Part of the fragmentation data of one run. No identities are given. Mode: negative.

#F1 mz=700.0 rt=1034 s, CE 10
[491.9] 206 / [639.9] 177 / [661.6] 221
[679.6] 1000 / [679.9] 198 / [680.6] 287
[681.5] 309 / [682.5] 360 / [697.5] 162
[699.9] 162

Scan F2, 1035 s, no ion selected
[302.9] 667 / [313.8] 238 / [359.0] 667
[378.7] 714 / [424.2] 476 / [446.5] 667
[463.1] 667 / [479.0] 428 / [495.0] 1000
[574.6] 381

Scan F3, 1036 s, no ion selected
[339.2] 512 / [358.4] 683 / [397.1] 1000
[436.3] 366

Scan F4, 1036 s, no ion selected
[358.6] 179 / [418.5] 51 / [423.0] 231
[443.0] 1000 / [466.3] 359 / [493.9] 205
[497.3] 359 / [512.8] 564 / [530.7] 154
[717.5] 154

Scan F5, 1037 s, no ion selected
[318.1] 195 / [324.0] 195 / [358.9] 415
[362.7] 219 / [369.5] 49 / [388.5] 1000
[490.4] 244

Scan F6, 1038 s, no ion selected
[339.6] 1000 / [365.4] 400 / [374.8] 667
[378.7] 200 / [398.6] 400 / [404.6] 400
[525.2] 267 / [531.9] 1000 / [645.2] 533
[762.2] 533

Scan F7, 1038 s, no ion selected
[358.6] 1000 / [383.1] 583 / [399.4] 250
[418.0] 167 / [430.6] 250 / [463.4] 500
[717.5] 167 / [778.2] 167

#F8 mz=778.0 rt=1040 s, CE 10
[255.2] 410 / [331.0] 539 / [374.0] 410
[446.9] 461 / [478.0] 718 / [481.0] 461
[489.9] 615 / [535.9] 410 / [634.0] 1000
[653.9] 641

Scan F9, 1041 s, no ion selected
[302.6] 387 / [337.5] 65 / [357.8] 1000
[430.6] 387

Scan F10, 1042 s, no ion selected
[301.8] 100 / [316.0] 100 / [320.2] 250
[358.4] 1000 / [384.0] 100 / [387.0] 300
[400.0] 200 / [490.0] 100

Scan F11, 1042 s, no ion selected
[301.5] 200 / [321.2] 1000 / [341.2] 500

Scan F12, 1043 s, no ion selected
[301.4] 294 / [318.2] 118 / [338.8] 294
[358.9] 1000 / [760.3] 88

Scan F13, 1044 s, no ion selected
[318.0] 875 / [337.7] 312 / [428.5] 125
[465.5] 1000 / [514.0] 1000 / [760.9] 688

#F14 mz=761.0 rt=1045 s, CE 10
[391.1] 970 / [409.2] 765 / [410.2] 644
[419.2] 288 / [556.9] 424 / [576.9] 402
[596.9] 303 / [632.8] 303 / [674.4] 364
[760.9] 1000

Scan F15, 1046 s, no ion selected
[302.9] 1000 / [319.0] 729 / [359.2] 270
[382.4] 270 / [405.3] 378 / [597.0] 406

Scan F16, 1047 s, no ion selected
[302.0] 1000 / [340.0] 333 / [357.2] 667
[425.5] 167 / [532.5] 500

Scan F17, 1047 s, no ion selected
[318.8] 1000 / [358.3] 737 / [397.2] 421
[701.3] 158

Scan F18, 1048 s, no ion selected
[303.6] 526 / [320.5] 316 / [338.1] 737
[363.5] 105 / [441.8] 1000

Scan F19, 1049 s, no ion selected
[301.2] 89 / [339.1] 533 / [346.9] 355
[367.5] 1000 / [495.4] 111 / [540.0] 400

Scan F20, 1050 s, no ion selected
[320.0] 1000

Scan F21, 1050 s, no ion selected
[358.4] 1000 / [362.5] 54 / [378.5] 54
[401.0] 487 / [406.0] 324 / [420.0] 216
[703.2] 406

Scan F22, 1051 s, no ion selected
[302.6] 244 / [314.7] 293 / [334.5] 537
[339.4] 1000 / [342.0] 317 / [358.1] 342
[362.4] 244 / [424.7] 366 / [433.6] 244
[443.6] 146

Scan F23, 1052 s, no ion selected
[337.5] 270 / [378.5] 108 / [427.2] 108
[493.3] 1000

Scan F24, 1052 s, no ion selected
[359.2] 444 / [380.5] 306 / [410.0] 1000
[424.5] 111 / [532.5] 111 / [716.5] 56
[780.2] 361

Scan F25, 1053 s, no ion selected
[314.7] 500 / [337.0] 500 / [381.4] 333
[386.8] 1000

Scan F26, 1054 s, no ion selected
[301.5] 87 / [338.8] 391 / [358.8] 348
[410.4] 435 / [422.1] 478 / [443.7] 261
[453.8] 1000

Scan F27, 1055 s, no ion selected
[324.0] 105 / [358.9] 1000 / [378.7] 368
[386.8] 263 / [422.6] 316 / [502.0] 211
[540.0] 211

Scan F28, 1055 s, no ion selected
[316.7] 1000 / [323.5] 276 / [358.3] 759
[409.8] 345 / [418.8] 345 / [579.1] 552
[658.5] 69

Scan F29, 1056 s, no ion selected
[301.2] 348 / [322.6] 261 / [338.8] 391
[358.3] 130 / [379.0] 174 / [386.1] 783
[426.9] 1000 / [497.6] 522 / [760.9] 391

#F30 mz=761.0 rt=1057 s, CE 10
[396.9] 475 / [401.1] 542 / [443.0] 559
[535.0] 559 / [536.9] 508 / [576.8] 491
[600.9] 1000 / [700.9] 780 / [742.8] 644
[760.9] 881

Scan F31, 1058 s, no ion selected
[320.8] 533 / [358.5] 400 / [404.0] 1000
[429.8] 933 / [598.8] 467

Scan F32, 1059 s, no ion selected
[340.5] 579 / [357.3] 1000 / [363.6] 316
[404.5] 316

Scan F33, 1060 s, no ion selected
[323.1] 385 / [358.8] 1000 / [386.8] 269
[418.5] 308 / [427.2] 154 / [622.4] 385

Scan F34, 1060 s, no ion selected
[322.5] 1000 / [382.0] 808 / [398.6] 461
[428.3] 385 / [431.3] 115 / [437.5] 154
[446.6] 231 / [514.0] 577

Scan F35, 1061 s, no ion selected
[338.8] 556 / [358.9] 1000 / [362.8] 444
[402.0] 444 / [404.8] 222 / [424.7] 778
[532.5] 111 / [538.0] 222 / [577.3] 167
[762.6] 333

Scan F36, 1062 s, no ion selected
[301.8] 1000 / [322.6] 214 / [336.0] 750
[350.4] 179 / [387.4] 214 / [403.0] 643
[442.6] 214 / [706.0] 750

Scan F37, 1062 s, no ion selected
[321.3] 1000 / [339.2] 143 / [359.1] 750
[673.8] 250 / [775.0] 536

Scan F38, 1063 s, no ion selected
[320.0] 267 / [358.6] 1000 / [405.2] 222
[427.0] 89

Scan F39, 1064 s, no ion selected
[300.2] 800 / [315.0] 900 / [359.4] 600
[367.6] 1000 / [379.5] 200 / [400.0] 800
[406.0] 800

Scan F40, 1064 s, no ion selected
[324.0] 818 / [358.9] 1000 / [429.0] 364
[471.7] 273

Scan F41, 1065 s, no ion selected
[302.4] 208 / [316.0] 250 / [322.0] 167
[359.2] 1000 / [377.4] 125 / [388.6] 250
[422.0] 167 / [534.0] 167

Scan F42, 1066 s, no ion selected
[302.4] 333 / [314.5] 444 / [319.7] 1000
[380.0] 444 / [407.8] 833 / [433.1] 667
[464.6] 333 / [644.4] 278

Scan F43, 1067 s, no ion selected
[381.8] 143 / [398.9] 1000 / [417.2] 286
[443.4] 428 / [563.0] 964 / [655.0] 322

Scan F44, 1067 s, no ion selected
[304.7] 880 / [337.8] 80 / [340.8] 400
[358.7] 560 / [398.4] 400 / [404.6] 200
[413.6] 1000 / [428.5] 160 / [523.6] 760
[532.2] 200

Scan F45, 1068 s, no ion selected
[324.4] 294 / [342.4] 235 / [358.9] 235
[410.0] 235 / [445.5] 1000 / [462.5] 59
[675.3] 88 / [805.3] 88

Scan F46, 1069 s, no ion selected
[359.0] 1000 / [371.8] 938 / [398.2] 250
[402.4] 312 / [444.7] 750 / [466.3] 875
[767.2] 938 / [780.0] 250

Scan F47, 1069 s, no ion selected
[331.6] 171 / [358.9] 200 / [429.0] 1000
[449.0] 428 / [539.2] 200

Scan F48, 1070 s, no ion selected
[358.9] 800 / [363.2] 800 / [407.0] 900
[487.2] 1000

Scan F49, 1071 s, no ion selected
[316.6] 130 / [340.6] 1000 / [387.0] 326
[451.3] 130 / [471.6] 109 / [489.0] 456

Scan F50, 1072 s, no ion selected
[321.3] 667 / [340.0] 571 / [379.0] 714
[390.0] 428 / [404.8] 476 / [536.6] 286
[542.0] 1000 / [773.5] 762

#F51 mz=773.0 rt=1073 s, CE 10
[430.9] 405 / [464.9] 411 / [488.9] 417
[548.9] 339 / [568.9] 393 / [628.9] 339
[648.9] 369 / [732.9] 333 / [754.9] 387
[772.9] 1000

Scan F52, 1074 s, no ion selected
[383.4] 1000 / [446.6] 1000 / [493.6] 1000
[585.3] 500

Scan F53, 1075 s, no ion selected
[339.0] 1000 / [365.2] 385 / [386.5] 654

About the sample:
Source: Mus musculus
MS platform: ABI Sciex 5500 QTrap
Study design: Lipidomics of mouse embryonic lenses at E18.5 comparing Gpx4 knockout with wild type to test how GPX4 loss affects phospholipids and oxidized phospholipids. Four pooled lens samples per genotype were each acquired with three scan types.
Method: precursor scan 255, negative mode, C18
Genotype: wild type
Material: embryonic eye lens
Time: embryonic day 18.5
Sample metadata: chromatography: Reversed phase; Thermo Accucore C18 (100 x 4.6mm, 2um)
Dataset: Deficiency in glutathione peroxidase 4 (GPX4) results in abnormal lens development and newborn cataract
